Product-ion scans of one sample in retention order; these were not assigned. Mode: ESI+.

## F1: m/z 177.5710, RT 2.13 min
97.9696;50 / 106.9889;39 / 113.9630;42 / 116.1547;27 / 134.0603;71 / 141.9577;43 / 148.0568;69 / 153.9584;33 / 157.0272;37 / 157.0646;56 /
158.9637;58 / 159.9697;41 / 161.0609;32 / 166.0719;36 / 172.8647;5 / 175.0645;100

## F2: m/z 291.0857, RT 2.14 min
87.0803;24 / 123.0440;38 / 127.1164;31 / 139.0386;100 / 141.0591;23 / 147.0488;53 / 148.0520;28 / 159.0615;25 / 163.0475;50 / 165.0565;26 /
169.0475;38 / 179.0667;27 / 206.0848;25 / 207.0632;21 / 208.0730;21 / 221.0822;26 / 262.1577;35 / 272.1419;26

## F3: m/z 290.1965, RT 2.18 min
85.0261;15 / 100.9452;17 / 105.0526;14 / 113.0161;15 / 130.0504;16 / 133.0748;14 / 139.0399;28 / 151.0398;15 / 161.0788;14 / 163.0502;19 /
165.0556;23 / 179.0721;14 / 222.9335;15 / 248.8984;14 / 251.0135;15 / 266.8554;15 / 282.1259;15 / 290.1964;100

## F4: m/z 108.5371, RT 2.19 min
87.0034;100 / 89.9588;32 / 105.0139;44

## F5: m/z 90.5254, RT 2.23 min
88.0220;100

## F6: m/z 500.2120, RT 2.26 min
137.0590;100 / 138.0672;26 / 151.0763;36 / 154.0670;40 / 170.0535;30 / 185.0830;40 / 186.0851;31 / 202.1145;36 / 207.9841;35 / 208.8852;25 /
239.0987;29 / 259.0352;26 / 304.1356;34 / 305.1210;37 / 340.1434;47 / 436.0258;28 / 448.8750;34 / 481.2146;30

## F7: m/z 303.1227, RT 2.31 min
129.0557;23 / 137.0604;100 / 138.0625;20 / 139.1110;27 / 148.0738;19 / 163.0755;24 / 165.0667;22 / 165.1254;28 / 205.1243;21 / 221.2182;21 /
226.0938;20 / 242.8574;23 / 256.0302;20 / 258.0923;19 / 267.1222;25 / 269.1659;17 / 273.1169;17 / 293.0139;18

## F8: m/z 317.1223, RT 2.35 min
124.0732;47 / 147.0378;44 / 150.0674;46 / 158.0452;53 / 159.0483;53 / 168.0426;44 / 178.0625;46 / 182.0565;64 / 194.0606;50 / 195.0599;64 /
197.0785;67 / 205.0815;46 / 208.0746;55 / 209.0820;100 / 221.0230;51 / 227.0936;47 / 263.0910;67 / 281.7018;59

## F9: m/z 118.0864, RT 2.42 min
82.8243;19 / 118.0853;100

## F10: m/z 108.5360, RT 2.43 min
82.0662;18 / 86.8913;11 / 89.5049;33 / 96.0088;53 / 98.5114;100 / 99.3021;9

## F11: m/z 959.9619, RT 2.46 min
269.0747;71 / 288.9009;56 / 303.0759;71 / 321.1609;49 / 339.1215;53 / 339.1874;65 / 387.1597;56 / 419.9835;69 / 486.8831;92 / 533.9833;55 /
608.0731;100 / 650.8796;52 / 686.2555;56 / 822.0613;73 / 853.2784;57 / 910.0545;56 / 920.6096;92 / 957.9791;69

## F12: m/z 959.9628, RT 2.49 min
189.0855;26 / 320.1569;42 / 394.0427;40 / 409.1966;34 / 571.8684;30 / 604.1625;39 / 638.8801;30 / 664.7883;38 / 784.7123;28 / 800.9108;27 /
801.8618;38 / 817.1439;38 / 828.9835;30 / 871.9435;26 / 889.9805;29 / 950.0214;27 / 953.9284;40 / 959.9704;100

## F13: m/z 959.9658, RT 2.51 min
231.0587;40 / 331.1559;69 / 359.1549;31 / 359.9352;54 / 421.1370;56 / 423.1465;41 / 527.1788;36 / 596.2048;32 / 652.1581;39 / 724.4065;40 /
753.0029;29 / 781.1024;30 / 858.7919;32 / 908.7892;30 / 912.9050;30 / 952.4308;35 / 958.0027;43 / 959.9662;100

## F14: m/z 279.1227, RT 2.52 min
102.9503;22 / 117.0671;61 / 118.0996;34 / 123.0479;64 / 149.8912;41 / 151.0861;70 / 183.1437;60 / 191.0835;29 / 204.0892;37 / 207.1335;41 /
220.9315;53 / 243.1221;100 / 243.1518;18 / 243.8466;17 / 244.1240;55 / 253.9415;17 / 255.9221;45 / 261.1288;26

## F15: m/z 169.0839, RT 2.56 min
109.0675;37 / 110.0100;24 / 129.0874;36 / 129.1077;50 / 130.0060;44 / 133.0817;43 / 133.1023;52 / 140.9836;35 / 151.0764;24 / 151.0935;39 /
169.0808;100

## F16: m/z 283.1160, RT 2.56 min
87.8780;45 / 97.0978;59 / 97.9911;61 / 136.0704;45 / 143.1065;49 / 149.1280;31 / 177.1566;44 / 185.1589;40 / 187.1062;49 / 205.0048;50 /
220.2142;26 / 223.2037;47 / 229.1470;26 / 243.0465;39 / 243.2232;37 / 247.2390;46 / 281.1351;27 / 283.1169;100

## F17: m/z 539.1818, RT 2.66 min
104.9794;24 / 187.0384;21 / 191.1414;22 / 192.0687;19 / 243.0219;23 / 253.0872;21 / 256.9760;22 / 269.0684;24 / 270.0443;19 / 316.1505;21 /
327.1416;24 / 337.1587;21 / 369.1700;19 / 393.1518;22 / 404.4977;24 / 497.0909;30 / 516.2097;32 / 539.1870;100

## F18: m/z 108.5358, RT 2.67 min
86.0060;61 / 89.5050;51 / 98.5121;100

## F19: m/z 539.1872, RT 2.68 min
175.0541;31 / 180.0657;28 / 181.0500;29 / 201.0450;27 / 213.1127;28 / 273.0939;31 / 287.1162;29 / 325.0987;28 / 335.9841;25 / 373.9403;29 /
379.0472;28 / 386.4051;31 / 483.2011;30 / 499.1536;23 / 503.1320;28 / 507.9874;39 / 511.7746;28 / 539.1892;100

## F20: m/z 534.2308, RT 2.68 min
149.0552;43 / 163.0603;50 / 167.0752;42 / 203.0229;44 / 211.0775;100 / 217.1012;42 / 222.0776;46 / 251.0670;50 / 271.0985;79 / 273.9684;45 /
285.1196;48 / 286.1267;44 / 318.0937;43 / 368.0743;50 / 410.9921;46 / 420.9250;41 / 453.1646;46 / 460.7327;47

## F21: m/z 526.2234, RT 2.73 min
110.0705;32 / 131.0508;35 / 145.0440;34 / 163.0984;47 / 193.0865;30 / 207.0964;38 / 234.8727;46 / 252.1675;28 / 253.0870;30 / 271.1264;39 /
277.1231;36 / 281.1384;100 / 291.1081;33 / 293.0684;38 / 335.2376;33 / 366.1052;34 / 415.1460;40 / 468.1957;29

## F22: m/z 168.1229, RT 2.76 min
109.0634;59 / 146.0249;48 / 151.0984;100 / 151.1375;64

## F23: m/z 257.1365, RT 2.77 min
125.0918;30 / 133.0863;37 / 149.9108;4 / 154.9691;30 / 181.0863;38 / 191.1469;45 / 213.1303;27 / 218.9417;10 / 223.1652;32 / 239.1492;85 /
240.1237;35 / 241.1197;32 / 242.1425;25 / 257.1368;100

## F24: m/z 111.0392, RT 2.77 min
87.0044;69 / 99.0112;100

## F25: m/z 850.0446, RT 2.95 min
236.1419;46 / 292.9256;53 / 317.0099;49 / 339.1838;42 / 353.1901;54 / 371.1433;43 / 387.9386;47 / 411.9318;43 / 475.2161;45 / 505.1225;100 /
533.1616;42 / 535.1648;50 / 543.9612;42 / 582.0249;50 / 605.2067;42 / 720.8267;44 / 808.0010;61 / 848.3732;67

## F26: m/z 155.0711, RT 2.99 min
85.0678;54 / 101.9483;38 / 125.9626;32 / 127.0739;100 / 155.0682;56

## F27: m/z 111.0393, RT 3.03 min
86.0225;89 / 88.0234;94 / 91.0234;63 / 97.0233;76 / 99.0210;100 / 100.1299;24

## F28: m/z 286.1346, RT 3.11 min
113.0604;81 / 123.0413;70 / 155.0977;66 / 181.0273;8 / 202.1429;59 / 205.1812;97 / 213.1040;40 / 214.0452;53 / 219.8985;42 / 247.1045;51 /
249.1116;100 / 251.1300;86 / 267.0437;55 / 286.1331;70

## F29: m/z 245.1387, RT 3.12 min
97.0997;13 / 107.0836;11 / 120.0759;16 / 125.0933;12 / 144.9267;11 / 153.0964;12 / 167.1111;16 / 171.1030;23 / 172.9641;10 / 183.0993;11 /
189.1144;17 / 190.1120;10 / 203.1333;14 / 204.0353;11 / 211.1381;13 / 227.1335;40 / 228.1299;13 / 245.1406;100

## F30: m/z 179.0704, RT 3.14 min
89.9361;37 / 95.0460;36 / 101.0970;56 / 113.9670;31 / 119.0933;33 / 138.9844;25 / 143.9982;45 / 147.0455;48 / 151.1106;38 / 169.0595;60 /
179.0723;100

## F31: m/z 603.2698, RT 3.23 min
143.1184;45 / 167.0264;44 / 168.0763;55 / 175.0726;49 / 197.0792;43 / 211.0949;47 / 227.0514;71 / 245.0693;72 / 263.0801;100 / 273.0414;50 /
277.1794;52 / 285.1492;52 / 310.1070;46 / 318.0229;50 / 353.0369;51 / 361.1282;44 / 415.1609;98 / 416.1710;46

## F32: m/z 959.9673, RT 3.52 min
223.0257;45 / 239.2035;52 / 285.9084;37 / 371.0553;38 / 491.0197;37 / 528.2844;41 / 536.8447;39 / 548.2723;51 / 649.3746;41 / 771.5984;52 /
797.2645;46 / 797.3655;51 / 871.1990;46 / 901.4399;44 / 903.1178;42 / 939.1714;53 / 957.6597;35 / 959.9598;100

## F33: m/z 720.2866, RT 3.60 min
104.9161;49 / 153.0620;37 / 174.0665;29 / 177.1063;42 / 181.0508;100 / 182.0495;37 / 199.0646;51 / 287.1281;55 / 343.0995;49 / 344.1124;33 /
452.1790;29 / 460.1440;33 / 475.2028;32 / 512.2064;36 / 561.1141;31 / 649.1866;32 / 672.1998;29 / 694.2513;30

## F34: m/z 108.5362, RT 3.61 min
80.6425;5 / 87.0006;43 / 90.9495;54 / 97.9498;40 / 98.5124;100

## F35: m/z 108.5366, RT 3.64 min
98.5102;100 / 104.0363;42

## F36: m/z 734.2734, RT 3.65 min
129.1077;48 / 147.1102;38 / 181.0457;100 / 189.1675;45 / 240.1081;40 / 253.1850;36 / 257.1479;39 / 272.1027;38 / 308.0938;45 / 343.0984;86 /
395.2077;42 / 399.1139;40 / 439.1198;38 / 463.1552;44 / 471.5092;37 / 641.7625;42 / 656.1951;37 / 708.2380;55

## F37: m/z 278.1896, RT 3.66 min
80.9481;41 / 121.0297;48 / 122.0510;48 / 139.0828;38 / 149.0260;37 / 153.1776;8 / 162.1097;43 / 191.1027;48 / 203.1021;40 / 206.1591;36 /
238.1192;47 / 259.0861;100 / 275.8570;18 / 278.1938;32

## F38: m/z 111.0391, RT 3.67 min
79.0173;69 / 87.0043;84 / 87.0618;69 / 88.0197;21 / 96.0097;89 / 99.0151;60 / 100.0424;100 / 100.1020;33 / 100.9791;44 / 106.0370;62

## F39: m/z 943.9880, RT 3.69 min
231.0799;28 / 368.1047;18 / 385.1166;20 / 399.1497;20 / 399.2092;27 / 400.1432;19 / 449.0353;19 / 460.1738;24 / 633.2149;20 / 640.6400;22 /
722.1184;19 / 727.2182;20 / 751.2202;18 / 785.0855;23 / 853.2375;20 / 898.7733;28 / 942.3229;21 / 943.9831;100

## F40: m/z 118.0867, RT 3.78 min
94.0313;23 / 118.0853;100

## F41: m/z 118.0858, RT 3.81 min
98.9538;10 / 118.0862;100

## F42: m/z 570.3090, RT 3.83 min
164.1053;28 / 194.0823;26 / 244.1604;30 / 245.1990;24 / 255.1183;26 / 281.1418;20 / 287.0893;25 / 366.2917;22 / 371.0897;26 / 374.3057;25 /
377.2729;26 / 412.3238;53 / 430.1558;21 / 431.3275;21 / 472.3585;30 / 510.2880;52 / 529.0521;22 / 570.3157;100

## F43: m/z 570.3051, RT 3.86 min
107.0836;48 / 175.1146;45 / 189.1375;43 / 193.0755;43 / 215.1024;39 / 244.9624;48 / 282.0458;38 / 286.0797;43 / 353.1750;42 / 381.2099;45 /
386.1824;54 / 412.3199;79 / 430.3454;47 / 472.3342;47 / 503.3282;54 / 511.2949;48 / 546.1841;39 / 570.3081;100

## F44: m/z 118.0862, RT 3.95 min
95.0112;12 / 118.0856;100

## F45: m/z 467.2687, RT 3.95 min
123.0546;24 / 125.0206;22 / 160.0837;34 / 242.1053;27 / 270.1911;21 / 299.0989;29 / 317.1797;22 / 351.1718;22 / 359.1627;25 / 361.2302;25 /
371.1012;22 / 406.2626;21 / 409.9532;35 / 425.0627;28 / 432.2239;24 / 447.0999;24 / 465.2198;22 / 467.2736;100

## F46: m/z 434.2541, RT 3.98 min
87.0433;50 / 93.0814;56 / 143.1065;48 / 155.0706;54 / 177.1249;53 / 179.1440;52 / 193.0894;53 / 207.0936;59 / 209.1642;54 / 219.1270;47 /
309.0648;47 / 322.8589;50 / 329.1941;45 / 350.8888;45 / 399.2293;70 / 401.1302;54 / 415.1821;48 / 432.2448;100

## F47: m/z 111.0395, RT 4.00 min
79.0156;57 / 88.0214;75 / 88.0608;14 / 92.1269;60 / 96.0079;57 / 99.0124;100 / 106.0392;59

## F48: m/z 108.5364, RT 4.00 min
89.9626;35 / 89.9928;12 / 98.0148;39 / 98.5103;100 / 99.5341;35 / 99.7326;18

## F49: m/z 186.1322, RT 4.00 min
145.1016;36 / 154.0599;44 / 162.0137;26 / 162.9995;33 / 163.1145;100 / 167.1036;26 / 167.9810;16 / 180.0126;27 / 181.1265;36 / 186.1303;33

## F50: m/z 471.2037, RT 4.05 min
115.1138;50 / 170.1210;39 / 176.9186;34 / 186.9241;34 / 189.1075;39 / 229.1200;45 / 230.8867;40 / 235.0038;45 / 252.1393;51 / 275.0852;38 /
281.1519;42 / 309.1480;100 / 359.0385;35 / 378.2351;36 / 381.2140;38 / 385.1324;42 / 399.2532;38 / 438.2915;38

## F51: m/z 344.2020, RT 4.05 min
105.0353;36 / 107.0466;50 / 125.0928;43 / 131.1738;51 / 141.0923;40 / 155.1028;100 / 163.0717;71 / 173.1159;36 / 205.1529;44 / 211.1672;55 /
225.1325;57 / 229.1862;36 / 285.9352;40 / 293.2115;44 / 309.2046;35 / 325.0128;41 / 325.1992;56 / 327.2350;61

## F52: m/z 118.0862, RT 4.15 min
98.0167;19 / 118.0849;100

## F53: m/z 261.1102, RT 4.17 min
124.0865;24 / 139.0759;40 / 209.1584;18 / 227.1262;14 / 227.1682;36 / 261.1125;100

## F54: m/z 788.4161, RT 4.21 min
102.0527;39 / 171.1337;43 / 230.0838;49 / 283.2590;33 / 285.0485;33 / 288.2317;100 / 293.1774;36 / 327.9437;34 / 343.1677;38 / 346.8379;34 /
348.2350;39 / 354.1022;32 / 386.1942;34 / 403.2345;32 / 443.1156;34 / 501.1187;39 / 593.6887;51 / 718.4962;34

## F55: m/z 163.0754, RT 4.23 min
84.9564;18 / 105.0338;84 / 106.0391;100 / 135.0774;37 / 157.9654;4 / 163.0788;86

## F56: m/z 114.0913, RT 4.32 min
79.0015;11 / 114.0925;100

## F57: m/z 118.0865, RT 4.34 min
105.5198;21 / 118.0855;100

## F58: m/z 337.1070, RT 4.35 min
89.0580;30 / 91.0026;4 / 109.1029;28 / 125.1007;35 / 138.9846;24 / 202.8531;35 / 242.1642;4 / 293.1912;19 / 294.8170;17 / 301.1827;16 /
302.2324;11 / 317.1658;29 / 317.8388;4 / 319.2808;20 / 332.0027;4 / 337.1084;100

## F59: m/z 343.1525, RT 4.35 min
97.1037;40 / 99.0389;41 / 105.0690;41 / 111.0782;35 / 129.0536;39 / 147.0742;46 / 151.0423;15 / 163.0764;54 / 167.0676;54 / 187.0928;23 /
197.1212;28 / 233.1548;53 / 272.1063;29 / 283.1722;32 / 292.1981;32 / 309.2025;100 / 327.2315;35 / 328.2500;57

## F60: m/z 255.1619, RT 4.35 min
89.0580;62 / 109.0988;46 / 123.1164;60 / 147.1321;57 / 151.1449;46 / 159.1119;67 / 163.0757;54 / 163.0985;87 / 175.0911;59 / 175.1463;67 /
188.8425;37 / 193.1254;61 / 195.1196;41 / 199.1499;37 / 213.1942;65 / 214.0891;44 / 239.1451;100 / 251.0547;45

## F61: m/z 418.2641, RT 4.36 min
95.0910;52 / 99.0765;55 / 121.0670;50 / 121.1042;56 / 122.0288;88 / 123.0811;65 / 142.9425;66 / 155.1127;55 / 161.1295;50 / 163.1518;60 /
171.1416;55 / 179.1414;53 / 195.1139;61 / 197.1533;100 / 267.0926;52 / 279.2307;54 / 296.2351;57 / 384.2416;59

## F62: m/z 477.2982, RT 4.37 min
101.0651;25 / 116.0156;22 / 119.0847;23 / 139.1158;22 / 144.0078;23 / 153.1285;21 / 161.1395;19 / 162.0196;55 / 163.9144;20 / 179.0492;24 /
225.0370;22 / 262.7602;21 / 279.2253;19 / 338.1412;20 / 338.2582;19 / 443.2621;28 / 459.2875;39 / 477.2953;100

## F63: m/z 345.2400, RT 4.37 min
87.0767;40 / 89.0598;50 / 125.0962;40 / 130.0491;100 / 133.1024;54 / 149.1281;41 / 163.1137;57 / 251.2026;45 / 258.2682;47 / 273.1433;42 /
273.2123;45 / 293.2127;40 / 309.2430;39 / 311.2201;50 / 313.8888;48 / 327.1954;75 / 343.1788;45 / 345.2397;64

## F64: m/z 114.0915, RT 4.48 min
82.5351;23 / 114.0908;100

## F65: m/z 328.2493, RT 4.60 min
85.0342;67 / 93.0987;62 / 95.0829;44 / 126.0541;54 / 133.9799;58 / 159.8675;68 / 165.1306;57 / 167.1517;58 / 173.1158;61 / 185.1595;51 /
233.1577;60 / 240.0774;52 / 267.1706;44 / 269.1746;96 / 269.2444;56 / 293.2080;47 / 311.2135;100 / 326.1881;50

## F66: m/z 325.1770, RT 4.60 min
99.0804;23 / 113.0647;28 / 117.0973;31 / 136.9321;34 / 173.0897;22 / 189.1129;30 / 209.1930;3 / 247.1702;23 / 281.1352;22 / 284.9881;28 /
285.1909;23 / 302.8546;28 / 307.1680;100 / 308.1323;28 / 308.1695;26 / 309.1696;23 / 325.1747;28

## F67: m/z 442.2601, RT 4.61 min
99.0804;64 / 122.0269;38 / 125.0949;41 / 143.0899;40 / 159.1143;66 / 177.1620;37 / 201.1268;37 / 221.1563;40 / 222.1625;34 / 282.8677;34 /
293.2489;34 / 303.2298;40 / 321.2514;60 / 322.2502;51 / 333.2642;36 / 400.1076;40 / 425.2267;36 / 442.2623;100

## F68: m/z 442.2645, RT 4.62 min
125.0562;65 / 145.1039;64 / 151.0569;61 / 161.1318;59 / 163.1086;65 / 169.1061;76 / 177.1143;69 / 226.1477;67 / 239.1235;86 / 285.2278;87 /
305.2429;60 / 312.1443;63 / 317.2116;59 / 321.2492;100 / 364.1681;59 / 389.2727;67 / 395.3068;57 / 426.2603;60

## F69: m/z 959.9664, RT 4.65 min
138.9025;36 / 140.0717;48 / 175.0331;35 / 275.0851;38 / 301.0963;50 / 356.9359;39 / 522.3431;40 / 540.1938;60 / 582.2311;40 / 604.3535;48 /
610.1977;44 / 653.8400;44 / 690.6998;36 / 757.3519;46 / 762.2177;43 / 892.3252;44 / 923.4228;36 / 959.9581;100

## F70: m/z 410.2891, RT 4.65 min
78.8884;66 / 91.0538;65 / 107.0877;82 / 123.1142;57 / 133.0588;61 / 156.9851;100 / 162.1351;75 / 195.1750;64 / 219.1359;83 / 240.2007;65 /
250.9758;70 / 265.9016;58 / 331.1845;79 / 358.3081;60 / 365.2842;58 / 374.2187;64 / 408.2444;71 / 408.2919;62

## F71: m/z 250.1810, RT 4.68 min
95.0074;96 / 97.0665;75 / 101.0551;62 / 101.0711;23 / 103.0412;12 / 186.9542;98 / 228.0772;100 / 235.1472;60 / 250.1830;79

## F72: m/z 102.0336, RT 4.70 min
79.0139;23 / 84.9602;27 / 88.0259;98 / 91.0292;50 / 97.0274;100 / 99.8895;17 / 99.9749;15

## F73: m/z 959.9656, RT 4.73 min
209.0751;37 / 213.0867;42 / 214.9944;46 / 398.1339;39 / 465.1555;63 / 480.9928;37 / 574.9011;46 / 579.1749;39 / 580.2231;37 / 609.0001;41 /
631.2060;37 / 634.9724;43 / 709.2863;37 / 778.9933;50 / 890.3785;44 / 893.1627;49 / 938.3126;52 / 959.9631;100

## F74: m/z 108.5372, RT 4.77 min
90.9457;27 / 96.0079;46 / 98.5125;100

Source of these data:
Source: Homo sapiens
Instrument: maXis
This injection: method: C18 positive ESI, maXis Q-TOF; clinical group: healthy; material: skin swab, Armpit; time: week 9; treatment: personal products resumed
Data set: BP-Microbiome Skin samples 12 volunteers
